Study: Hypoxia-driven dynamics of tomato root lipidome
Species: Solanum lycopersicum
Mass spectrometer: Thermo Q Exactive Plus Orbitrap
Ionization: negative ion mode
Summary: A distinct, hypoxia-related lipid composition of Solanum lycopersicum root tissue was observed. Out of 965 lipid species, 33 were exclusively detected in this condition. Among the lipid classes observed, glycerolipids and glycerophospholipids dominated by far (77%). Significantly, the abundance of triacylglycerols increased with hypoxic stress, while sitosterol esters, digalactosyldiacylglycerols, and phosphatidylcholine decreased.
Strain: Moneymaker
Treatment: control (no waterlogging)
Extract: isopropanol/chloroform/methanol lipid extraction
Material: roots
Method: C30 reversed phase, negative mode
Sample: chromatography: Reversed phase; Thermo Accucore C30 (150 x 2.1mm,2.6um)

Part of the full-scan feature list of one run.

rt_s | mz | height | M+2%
1144 | 113.9249 | 8.3e5 | -
1144 | 946.6906 | 2.5e5 | -
1144 | 910.6245 | 1.2e5 | -
1146 | 842.6367 | 8.3e5 | 16
1146 | 956.6136 | 2.1e5 | 34
1146 | 796.5869 | 1.4e5 | -
1146 | 158.9676 | 1.2e5 | -
1146 | 741.5830 | 1.1e5 | -
1146 | 115.8798 | 8.7e4 | -
1147 | 939.6812 | 1.1e5 | 27
1147 | 656.5839 | 8.1e4 | -
1149 | 158.9690 | 1.1e5 | -
1149 | 437.2057 | 1.0e5 | -
1149 | 158.9108 | 9.6e4 | -
1149 | 158.8921 | 8.0e4 | -
1152 | 112.9977 | 1.1e5 | -
1156 | 668.5840 | 3.0e5 | -
1157 | 133.9223 | 6.5e5 | -
1157 | 782.5611 | 2.5e5 | 22
1157 | 736.5715 | 1.9e5 | -
1157 | 313.0787 | 1.1e5 | -
1157 | 737.5303 | 1.1e5 | -
1157 | 165.0399 | 1.1e5 | -
1159 | 239.0595 | 1.2e5 | -
1160 | 116.9320 | 8.4e4 | -
1162 | 114.9885 | 1.6e5 | -
1164 | 112.9807 | 2.3e5 | -
1164 | 115.9155 | 1.0e5 | -
1165 | 112.9447 | 1.8e5 | -
1165 | 115.8783 | 1.1e5 | -
1165 | 158.9086 | 1.1e5 | -
1165 | 115.9234 | 1.0e5 | -
1165 | 868.6075 | 9.0e4 | -
1167 | 874.6630 | 2.7e5 | 15
1167 | 158.9813 | 1.1e5 | -
1167 | 190.9205 | 8.0e4 | -
1168 | 114.9327 | 6.0e5 | -
1168 | 112.9809 | 1.7e5 | -
1168 | 115.9245 | 9.4e4 | -
1170 | 113.0231 | 3.0e5 | -
1170 | 127.0388 | 1.2e5 | -
1170 | 159.0393 | 1.1e5 | -
1173 | 884.6386 | 3.4e5 | 22
1173 | 652.5867 | 1.4e5 | -
1173 | 115.9236 | 1.1e5 | -
1175 | 138.0185 | 3.3e5 | -
1175 | 798.5197 | 1.5e5 | -
1178 | 587.4255 | 2.5e5 | -
1178 | 856.6061 | 8.1e4 | -
1180 | 655.4132 | 9.3e4 | -
1181 | 114.9327 | 5.9e5 | -
1181 | 842.5913 | 3.6e5 | 14
1181 | 112.9801 | 2.1e5 | -
1181 | 671.5472 | 2.0e5 | -
1181 | 115.9152 | 1.1e5 | -
1181 | 228.9938 | 8.6e4 | -
1185 | 641.4723 | 9.6e4 | -
1185 | 158.8922 | 8.8e4 | -
1189 | 872.6391 | 5.1e5 | 16
1189 | 112.9883 | 2.2e5 | -
1189 | 856.6521 | 1.2e5 | -
1189 | 158.9814 | 1.1e5 | -
1191 | 771.5140 | 2.1e5 | -
1191 | 817.5200 | 7.9e4 | -
1193 | 104.6348 | 8.0e4 | -
1194 | 826.5974 | 1.8e5 | -
1196 | 158.9686 | 9.3e4 | -
1199 | 112.9456 | 1.6e5 | -
1199 | 158.9107 | 8.7e4 | -
1201 | 784.5865 | 4.2e5 | 15
1202 | 998.7222 | 2.0e5 | -
1202 | 116.9237 | 7.8e4 | -
1204 | 112.9809 | 1.5e5 | -
1204 | 159.0394 | 1.0e5 | -
1209 | 729.5034 | 1.2e5 | -
1209 | 127.0388 | 9.2e4 | -
1210 | 643.1787 | 2.4e5 | 20
1213 | 112.9461 | 1.6e5 | -
1213 | 158.9817 | 1.1e5 | -
1215 | 336.8557 | 3.5e5 | -
1215 | 334.8548 | 2.3e5 | -
1215 | 330.8571 | 1.8e5 | -
1215 | 248.9603 | 1.6e5 | -
1215 | 198.8638 | 1.1e5 | -
1215 | 274.8959 | 1.0e5 | -
1215 | 260.8991 | 9.9e4 | -
1215 | 280.8984 | 9.5e4 | -
1215 | 332.8267 | 9.5e4 | -
1215 | 856.6538 | 8.7e4 | -
1217 | 133.9224 | 6.5e5 | -
1217 | 335.8561 | 1.5e5 | -
1217 | 338.8577 | 1.3e5 | -
1217 | 343.8529 | 8.4e4 | -
1220 | 826.5878 | 2.5e5 | 22
1220 | 112.9977 | 1.1e5 | -
1222 | 780.5975 | 2.5e5 | -
1222 | 712.6101 | 2.3e5 | -
1222 | 158.9675 | 1.1e5 | -
1223 | 213.9102 | 2.8e5 | -
1223 | 332.8551 | 1.2e5 | -
1225 | 222.8778 | 8.6e5 | -
1225 | 220.8771 | 6.0e5 | -
1225 | 221.8784 | 3.6e5 | -
1225 | 162.8924 | 2.5e5 | -
1225 | 188.8870 | 2.3e5 | -
1225 | 159.8929 | 1.7e5 | -
1225 | 210.9159 | 1.6e5 | -
1225 | 145.9256 | 1.6e5 | -
1225 | 256.9063 | 1.6e5 | -
1225 | 186.8873 | 1.3e5 | -
1225 | 583.1365 | 1.2e5 | -
1225 | 210.8483 | 1.0e5 | -
1225 | 206.8503 | 1.0e5 | -
1225 | 551.1989 | 1.0e5 | -
1225 | 164.8945 | 1.0e5 | -
1225 | 161.8930 | 9.8e4 | -
1225 | 641.4725 | 9.4e4 | -
1225 | 290.8657 | 8.7e4 | -
1225 | 288.8651 | 8.5e4 | -
1225 | 214.9088 | 8.4e4 | -
1225 | 598.1912 | 8.1e4 | -
1225 | 246.8236 | 8.1e4 | -
1226 | 200.8583 | 8.6e5 | -
1226 | 142.9278 | 6.3e5 | -
1226 | 219.8782 | 5.9e5 | -
1226 | 216.8792 | 5.6e5 | -
1226 | 259.9007 | 4.3e5 | -
1226 | 325.0589 | 4.3e5 | 12
1226 | 224.8799 | 3.7e5 | -
1226 | 190.8876 | 3.5e5 | -
1226 | 218.8775 | 3.3e5 | -
1226 | 187.8880 | 2.6e5 | -
1226 | 184.8890 | 2.3e5 | -
1226 | 333.8560 | 2.3e5 | -
1226 | 201.8584 | 2.2e5 | -
1226 | 157.9000 | 2.1e5 | -
1226 | 156.8938 | 1.5e5 | -
1226 | 192.8897 | 1.4e5 | -
1226 | 189.8882 | 1.4e5 | -
1226 | 209.8493 | 1.1e5 | -
1226 | 208.8482 | 1.1e5 | -
1226 | 115.9234 | 1.1e5 | -
1226 | 158.8922 | 9.9e4 | -
1226 | 116.9315 | 9.5e4 | -
1226 | 144.9163 | 8.9e4 | -
1226 | 655.4881 | 8.7e4 | -
1228 | 133.9223 | 8.6e5 | -
1228 | 114.9327 | 7.0e5 | -
1228 | 136.8904 | 6.2e5 | -
1228 | 131.9144 | 2.9e5 | -
1228 | 842.6708 | 2.3e5 | 23
1228 | 135.8936 | 2.1e5 | -
1228 | 160.8916 | 1.9e5 | -
1228 | 636.5931 | 1.9e5 | -
1228 | 960.7070 | 1.1e5 | -
1228 | 115.9405 | 1.0e5 | -
1228 | 150.8884 | 9.3e4 | -
1228 | 699.5901 | 9.0e4 | -
1228 | 196.8783 | 8.9e4 | -
1228 | 132.8990 | 8.6e4 | -
1228 | 137.8907 | 8.5e4 | -
1228 | 672.5708 | 8.5e4 | -
1230 | 100.9245 | 5.5e5 | -
1230 | 130.9277 | 3.7e5 | -
1230 | 956.6656 | 2.5e5 | 16
1230 | 782.5250 | 2.0e5 | -
1230 | 794.5834 | 1.0e5 | -
1230 | 882.6233 | 9.5e4 | -
1231 | 101.9323 | 6.4e5 | -
1231 | 160.9174 | 4.0e5 | -
1231 | 101.9227 | 1.5e5 | -
1233 | 577.4992 | 3.8e5 | 13
1233 | 146.9206 | 2.7e5 | -
1233 | 115.8789 | 1.2e5 | -
1233 | 158.9686 | 1.1e5 | -
1233 | 144.9167 | 8.0e4 | -
1234 | 112.9801 | 1.7e5 | -
1234 | 158.9674 | 1.3e5 | -
1236 | 857.5510 | 8.5e5 | 21
1236 | 768.5973 | 3.8e5 | 18
1236 | 115.9240 | 1.1e5 | -
1236 | 869.6099 | 1.1e5 | -
1236 | 159.0408 | 1.0e5 | -
1236 | 115.9607 | 9.8e4 | -
1236 | 925.5378 | 8.3e4 | -
1238 | 133.9224 | 6.8e5 | -
1238 | 700.6105 | 4.2e5 | 18
1238 | 814.5876 | 3.8e5 | 23
1238 | 737.5940 | 2.8e5 | -
1238 | 783.5999 | 2.1e5 | -
1238 | 115.9154 | 1.1e5 | -
1239 | 879.6352 | 2.7e5 | 26
1239 | 239.0595 | 1.5e5 | -
1239 | 313.0787 | 1.1e5 | -
1241 | 112.9450 | 1.7e5 | -
1241 | 165.0399 | 1.6e5 | -
1241 | 158.9816 | 1.3e5 | -
1242 | 898.6546 | 1.3e5 | 17
1242 | 115.9237 | 1.1e5 | -
1242 | 763.6094 | 8.4e4 | -
1244 | 853.6200 | 9.8e4 | -
1246 | 870.6231 | 2.7e5 | 17
1247 | 712.6100 | 4.6e5 | 15
1247 | 780.5976 | 4.6e5 | 11
1247 | 826.5875 | 4.5e5 | 23
1247 | 112.9977 | 8.5e4 | -
1249 | 112.9803 | 2.1e5 | -
1249 | 856.6070 | 1.6e5 | -
1251 | 753.5501 | 7.4e5 | 9
1251 | 799.5400 | 3.2e5 | -
1251 | 130.9277 | 2.2e5 | -
1251 | 261.9142 | 1.2e5 | -
1252 | 680.5840 | 1.1e5 | -
1252 | 737.5938 | 8.5e4 | -
1255 | 146.9223 | 2.6e5 | -
1255 | 810.6012 | 1.1e5 | -
1257 | 248.9603 | 1.8e5 | -
1257 | 551.1989 | 1.4e5 | -
1259 | 112.9457 | 1.9e5 | -
1260 | 127.0388 | 1.1e5 | -
1260 | 180.9725 | 9.9e4 | -
1262 | 597.1889 | 2.2e5 | -
1262 | 103.0386 | 2.2e5 | -
1262 | 840.6126 | 9.8e4 | -
1263 | 555.4353 | 1.2e5 | -
1265 | 527.4471 | 3.0e5 | -
1265 | 883.6243 | 1.9e5 | -
1265 | 127.0387 | 9.8e4 | -
1267 | 872.6836 | 5.1e5 | 17
1267 | 867.6359 | 1.3e5 | -
1267 | 929.6296 | 1.1e5 | -
1268 | 130.9277 | 2.7e5 | -
1268 | 112.9802 | 2.5e5 | -
1268 | 986.6605 | 1.4e5 | -
1268 | 407.1689 | 1.3e5 | -
1268 | 128.9273 | 1.2e5 | -
1268 | 115.9151 | 1.1e5 | -
1268 | 210.9159 | 1.1e5 | -
1268 | 112.9975 | 1.1e5 | -
1270 | 134.9206 | 2.0e5 | -
1270 | 101.9227 | 1.4e5 | -
1270 | 798.6016 | 1.3e5 | -
1270 | 303.8986 | 1.3e5 | -
1270 | 437.2058 | 1.2e5 | -
1270 | 201.8585 | 1.2e5 | -
1270 | 135.8936 | 1.0e5 | -
1270 | 164.8945 | 9.3e4 | -
1272 | 113.9249 | 8.3e5 | -
1272 | 160.9174 | 3.2e5 | -
1272 | 112.9809 | 1.7e5 | -
1272 | 637.5892 | 1.7e5 | -
1272 | 334.8548 | 1.4e5 | -
1272 | 199.8504 | 1.2e5 | -
1272 | 158.9814 | 1.1e5 | -
1272 | 115.9234 | 1.0e5 | -
1272 | 335.8560 | 1.0e5 | -
1272 | 158.9088 | 9.5e4 | -
1273 | 902.6942 | 5.6e5 | 20
1273 | 142.9278 | 5.1e5 | -
1273 | 131.9144 | 3.0e5 | -
1273 | 157.9000 | 1.4e5 | -
1273 | 112.9977 | 9.9e4 | -
1273 | 116.9237 | 8.5e4 | -
1275 | 114.9327 | 6.0e5 | -
1275 | 696.6151 | 5.1e5 | 15
1275 | 764.6025 | 3.5e5 | 12
1275 | 333.8560 | 1.3e5 | -
1275 | 146.9266 | 1.2e5 | -
1275 | 118.9315 | 1.2e5 | -
1275 | 160.9901 | 1.1e5 | -
1275 | 159.0389 | 1.0e5 | -
1275 | 115.9595 | 1.0e5 | -
1275 | 116.9315 | 7.9e4 | -
1276 | 644.1808 | 9.8e4 | -
1278 | 336.8557 | 1.9e5 | 40
1280 | 258.9008 | 8.5e5 | -
1280 | 113.0230 | 2.8e5 | -
1280 | 117.9237 | 1.6e5 | -
1280 | 330.8570 | 1.2e5 | -
1280 | 256.9063 | 1.0e5 | -
1280 | 824.6184 | 9.8e4 | -
1281 | 200.8582 | 4.2e5 | -
1281 | 136.8904 | 3.0e5 | -
1281 | 130.9278 | 2.8e5 | -
1281 | 259.9007 | 2.1e5 | -
1281 | 643.1787 | 2.0e5 | -
1281 | 158.9675 | 1.3e5 | -
1283 | 974.7220 | 2.4e5 | 22
1283 | 158.8923 | 8.9e4 | -
1283 | 111.0074 | 8.8e4 | -
1283 | 840.6031 | 8.1e4 | -
1283 | 828.6036 | 8.1e4 | -
1284 | 115.9237 | 9.6e4 | -
1284 | 824.6649 | 9.1e4 | -
1286 | 984.6451 | 2.3e5 | 24
1286 | 938.6554 | 1.9e5 | -
1286 | 127.0388 | 1.1e5 | -
1288 | 909.6397 | 1.2e5 | 21
1288 | 158.9105 | 9.7e4 | -
1289 | 752.6026 | 1.8e5 | -
1289 | 955.6448 | 9.4e4 | -
1291 | 649.5569 | 8.2e5 | 12
1291 | 684.6151 | 6.8e5 | 11
1292 | 947.5319 | 1.0e5 | -
1294 | 146.9220 | 2.6e5 | -
1294 | 935.6549 | 9.2e4 | -
1294 | 981.6607 | 8.6e4 | -
1297 | 559.4302 | 1.9e5 | -
1299 | 112.9976 | 1.1e5 | -
1301 | 810.5925 | 9.0e5 | 21
1301 | 200.8582 | 4.0e5 | -
1301 | 201.8584 | 1.0e5 | -
1301 | 212.8491 | 9.5e4 | -
1301 | 796.5404 | 8.6e4 | -
1302 | 133.9224 | 5.7e5 | -
1302 | 259.9007 | 1.8e5 | -
1302 | 336.8557 | 1.6e5 | -
1302 | 303.8985 | 1.4e5 | -
1302 | 206.9722 | 9.7e4 | -
1304 | 258.9008 | 7.0e5 | -
1304 | 900.6701 | 1.3e5 | -
1304 | 146.9266 | 9.9e4 | -
1304 | 115.9237 | 8.2e4 | -
1305 | 226.9781 | 2.7e5 | -
1305 | 213.9102 | 2.5e5 | -
1305 | 333.8560 | 1.4e5 | -
1305 | 199.8504 | 1.3e5 | -
1305 | 334.8547 | 1.3e5 | -
1305 | 330.8570 | 1.3e5 | -
1305 | 341.8574 | 1.3e5 | -
1305 | 248.9603 | 1.2e5 | -
1305 | 335.8561 | 8.7e4 | -
1307 | 902.6947 | 1.9e5 | 27
1307 | 714.6263 | 1.3e5 | -
1307 | 407.1689 | 8.0e4 | -
1309 | 145.0495 | 4.9e5 | -
1309 | 782.6130 | 1.0e5 | -
1309 | 828.6030 | 8.6e4 | -
1309 | 194.0351 | 8.2e4 | -
1310 | 912.6704 | 4.5e5 | 17
1310 | 884.6390 | 2.8e5 | -
1312 | 158.9811 | 9.0e4 | -
1313 | 256.9063 | 8.2e4 | -
1313 | 115.9153 | 8.2e4 | -
1315 | 559.4305 | 1.8e5 | -
1317 | 870.6231 | 3.0e5 | 14
1317 | 239.0595 | 1.5e5 | -
1317 | 826.5503 | 1.4e5 | -
1317 | 313.0786 | 1.0e5 | -
1318 | 680.6178 | 3.0e5 | 13
1318 | 699.5785 | 2.0e5 | -
1318 | 165.0399 | 1.2e5 | -
1318 | 716.5969 | 1.1e5 | -
1323 | 113.0230 | 3.0e5 | -
1325 | 854.6287 | 2.1e5 | -
1326 | 146.9223 | 2.7e5 | -
1326 | 682.5994 | 2.2e5 | -
1328 | 881.6515 | 7.8e5 | 18
1328 | 884.6854 | 2.7e5 | -
1328 | 843.6356 | 1.5e5 | -
1331 | 570.4547 | 2.1e5 | -
1331 | 615.4569 | 1.3e5 | -
1336 | 855.6356 | 3.3e5 | 22
1336 | 698.6307 | 2.1e5 | 15
1336 | 112.9805 | 1.8e5 | -
1338 | 812.6176 | 8.1e5 | 14
1338 | 112.9449 | 1.8e5 | -
1338 | 817.6205 | 9.4e4 | -
1338 | 797.6472 | 8.8e4 | -
1338 | 766.6182 | 7.8e4 | -
1339 | 569.4511 | 5.5e5 | -
1339 | 259.9007 | 1.3e5 | -
1339 | 158.9088 | 8.6e4 | -
1339 | 335.8562 | 8.1e4 | -
1339 | 164.8945 | 8.1e4 | -
1339 | 135.8936 | 7.9e4 | -
1341 | 258.9008 | 6.3e5 | -
1341 | 200.8583 | 3.4e5 | -
1341 | 226.9781 | 2.2e5 | -
1341 | 136.8904 | 2.1e5 | -
1341 | 261.9142 | 1.3e5 | -
1341 | 334.8548 | 1.1e5 | -
1341 | 210.9159 | 1.0e5 | -
1341 | 290.8658 | 9.7e4 | -
1341 | 338.8577 | 8.3e4 | -
1342 | 222.8778 | 4.8e5 | -
1342 | 220.8771 | 3.4e5 | -
1342 | 216.8792 | 3.1e5 | -
1342 | 219.8782 | 3.1e5 | -
1342 | 643.1788 | 2.5e5 | 20
1342 | 130.9277 | 2.4e5 | -
1342 | 224.8799 | 2.4e5 | -
1342 | 221.8784 | 1.9e5 | -
1342 | 976.7376 | 1.7e5 | -
1342 | 336.8558 | 1.7e5 | -
1342 | 184.8890 | 1.6e5 | 56
1342 | 188.8870 | 1.5e5 | -
1342 | 248.9604 | 1.2e5 | -
1342 | 199.8505 | 1.0e5 | -
1342 | 212.8491 | 9.8e4 | -
